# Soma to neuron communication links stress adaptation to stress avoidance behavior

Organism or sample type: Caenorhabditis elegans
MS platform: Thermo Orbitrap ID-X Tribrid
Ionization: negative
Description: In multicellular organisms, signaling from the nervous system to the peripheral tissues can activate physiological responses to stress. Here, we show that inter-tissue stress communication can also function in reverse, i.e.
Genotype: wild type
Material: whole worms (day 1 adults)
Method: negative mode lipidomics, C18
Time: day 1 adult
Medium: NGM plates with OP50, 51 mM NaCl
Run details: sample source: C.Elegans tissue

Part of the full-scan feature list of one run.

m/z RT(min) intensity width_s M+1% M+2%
866.5898 11.85 3.4e6 11 55 -
529.4468 11.87 5.1e5 8 32 -
752.5223 11.90 3.0e6 9 49 11
721.5039 11.90 2.1e6 11 50 14
353.3420 11.95 4.3e6 8 23 3
726.5069 12.00 1.6e6 9 44 11
788.5433 12.00 6.7e5 9 43 10
714.5070 12.02 6.9e6 9 43 10
868.6057 12.02 4.9e6 12 54 16
676.4913 12.05 1.9e6 9 40 9
880.6055 12.08 3.0e6 11 55 18
740.5228 12.10 1.5e7 9 46 12
702.5070 12.13 3.7e6 11 46 12
582.5098 12.13 1.6e6 8 38 8
792.5747 12.15 8.3e5 11 49 13
804.5747 12.28 1.3e6 9 49 15
714.5069 12.33 5.3e6 9 44 11
830.5905 12.38 1.6e7 12 51 14
671.5461 12.41 1.1e7 9 42 10
728.5226 12.41 1.2e6 9 42 -
734.5120 12.48 1.4e6 9 46 11
752.5224 12.51 2.6e6 9 48 10
697.5040 12.51 2.5e6 12 50 13
790.5376 12.53 8.8e5 9 50 15
764.5226 12.61 2.6e7 9 46 -
767.5313 12.61 5.6e5 8 - -
817.6398 12.63 3.7e6 9 52 16
659.4886 12.66 1.4e6 11 41 11
818.5905 12.68 7.2e5 17 53 13
880.6056 12.71 2.5e6 9 57 18
740.5227 12.71 1.9e6 9 45 12
702.5070 12.76 1.3e6 14 44 9
766.5383 12.79 3.0e6 9 46 13
778.5379 12.81 1.5e6 9 52 14
543.4625 12.81 6.0e5 9 34 -
756.5536 12.84 1.5e6 11 50 11
814.5589 12.86 5.8e5 8 48 17
728.5226 12.89 9.3e6 11 46 11
868.6056 12.89 7.6e5 11 53 17
687.5772 12.91 1.1e7 9 45 11
690.5070 12.91 2.3e6 9 45 10
690.5513 12.91 8.8e5 8 41 8
367.3576 12.94 1.4e6 8 25 -
752.5223 12.96 8.8e5 9 56 12
784.5484 13.01 9.4e5 9 49 12
702.5070 13.07 5.7e6 9 40 10
856.6056 13.07 5.6e6 9 57 15
596.5255 13.07 1.5e6 8 39 9
818.5903 13.12 3.0e6 14 50 14
723.5196 13.12 2.0e6 11 50 -
728.5227 13.14 1.0e7 11 43 11
775.5482 13.17 1.0e7 9 45 13
844.6057 13.19 1.4e7 14 49 14
716.5227 13.22 7.2e5 9 45 -
527.5039 13.27 5.2e5 8 31 -
740.5226 13.32 3.0e6 8 45 11
690.5070 13.37 9.3e5 9 39 10
367.3577 13.42 4.4e6 9 26 3
457.4258 13.42 1.1e6 9 32 5
543.4626 13.45 7.2e5 9 34 -
778.5382 13.47 2.2e6 9 50 14
762.5433 13.47 8.0e5 9 50 11
786.5642 13.47 6.4e5 9 44 13
495.4778 13.50 1.5e6 9 37 6
852.6111 13.50 5.3e5 11 57 17
868.6060 13.55 5.3e5 11 58 -
754.5381 13.60 2.7e6 9 50 11
766.5381 13.62 3.8e6 9 46 13
818.5904 13.62 5.8e5 11 53 15
770.5693 13.65 1.2e6 9 47 14
870.6214 13.67 1.6e6 11 56 16
685.5040 13.73 2.4e6 9 48 11
882.6211 13.75 3.1e6 11 57 17
726.5434 13.78 7.3e5 9 41 10
748.5276 13.83 2.6e7 9 47 12
690.5070 13.83 5.2e5 9 48 -
754.5378 13.85 4.0e6 9 47 12
778.5378 13.90 2.4e6 8 51 13
806.5902 13.90 5.3e5 11 45 13
716.5227 13.93 1.3e7 12 42 10
742.5385 13.95 2.5e7 9 46 11
1486.0844 13.95 5.0e5 9 96 40
1460.0690 13.95 4.9e5 9 93 44
832.6060 13.98 3.6e6 11 49 14
301.1658 14.00 4.2e6 14 14 7
361.1866 14.00 7.7e5 14 16 -
844.6057 14.11 6.4e6 9 51 14
724.5277 14.18 1.1e6 9 47 -
756.5539 14.18 1.0e6 9 46 -
766.5380 14.23 2.4e6 9 48 -
750.5431 14.26 6.0e6 9 45 12
833.6374 14.31 4.9e6 9 50 14
685.5979 14.33 4.5e6 8 47 11
716.5225 14.33 4.3e6 9 46 11
768.5537 14.33 1.6e6 9 47 14
381.3732 14.33 1.6e6 8 28 -
699.5773 14.36 3.6e7 8 45 11
858.6213 14.36 1.8e6 17 47 16
832.6060 14.36 1.5e6 12 50 14
702.5517 14.36 6.6e5 9 52 13
